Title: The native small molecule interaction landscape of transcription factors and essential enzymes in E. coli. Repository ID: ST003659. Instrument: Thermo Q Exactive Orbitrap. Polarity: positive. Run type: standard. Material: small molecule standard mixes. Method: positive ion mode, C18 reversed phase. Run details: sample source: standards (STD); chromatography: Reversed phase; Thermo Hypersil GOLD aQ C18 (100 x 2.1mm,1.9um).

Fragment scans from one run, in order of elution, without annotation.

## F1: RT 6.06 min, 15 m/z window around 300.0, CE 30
strong (>30%): 299.061 93.037 300.061
medium (5-30%): 283.030 57.071 218.868 95.086 81.070 91.058 286.047

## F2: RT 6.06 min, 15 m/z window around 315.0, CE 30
strong (>30%): 93.037 313.274 77.042 91.058 57.071 209.117 237.112 75.027
medium (5-30%): 71.086 69.071

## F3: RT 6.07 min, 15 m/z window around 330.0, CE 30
strong (>30%): 93.037 325.292 75.027
medium (5-30%): 326.294 94.036
weak (<5%): 95.034 330.338 81.070 69.071 95.086

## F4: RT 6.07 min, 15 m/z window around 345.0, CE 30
strong (>30%): 93.037 329.323 91.058 77.042 75.027
medium (5-30%): 330.325 105.073 61.011 59.032 73.047

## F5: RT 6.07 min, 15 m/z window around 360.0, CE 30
strong (>30%): 93.037
medium (5-30%): 353.265 323.276 75.027 107.053 95.086 69.071 81.070 57.071 109.101

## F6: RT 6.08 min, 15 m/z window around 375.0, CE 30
strong (>30%): 93.037 91.058 95.086
medium (5-30%): 75.027 363.307 95.016 57.071 81.070 368.336 109.101

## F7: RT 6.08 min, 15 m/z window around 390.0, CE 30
strong (>30%): 149.023 195.123 89.060 57.071 69.071 93.037 167.055 95.086
medium (5-30%): 71.086 81.070

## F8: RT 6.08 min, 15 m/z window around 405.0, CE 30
strong (>30%): 195.122 89.060 403.278 93.037 191.118 57.071 69.071 95.086 109.101 133.086

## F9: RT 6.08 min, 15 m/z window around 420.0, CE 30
strong (>30%): 71.086 119.086 149.023 57.071 85.102 93.037 413.325 95.086 171.014 89.060

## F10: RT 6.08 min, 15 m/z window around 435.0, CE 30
strong (>30%): 239.148 89.060 133.086 109.101 93.037 81.070 313.273 90.977 57.071 95.086

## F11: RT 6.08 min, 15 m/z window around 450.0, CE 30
strong (>30%): 239.148 89.060 133.086 428.133 93.037
medium (5-30%): 445.160 443.334 435.370 149.023 91.058

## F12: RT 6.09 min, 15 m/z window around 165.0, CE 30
strong (>30%): 104.964 122.974 90.948 132.958 163.039 109.065 72.938 163.111 123.080 150.969
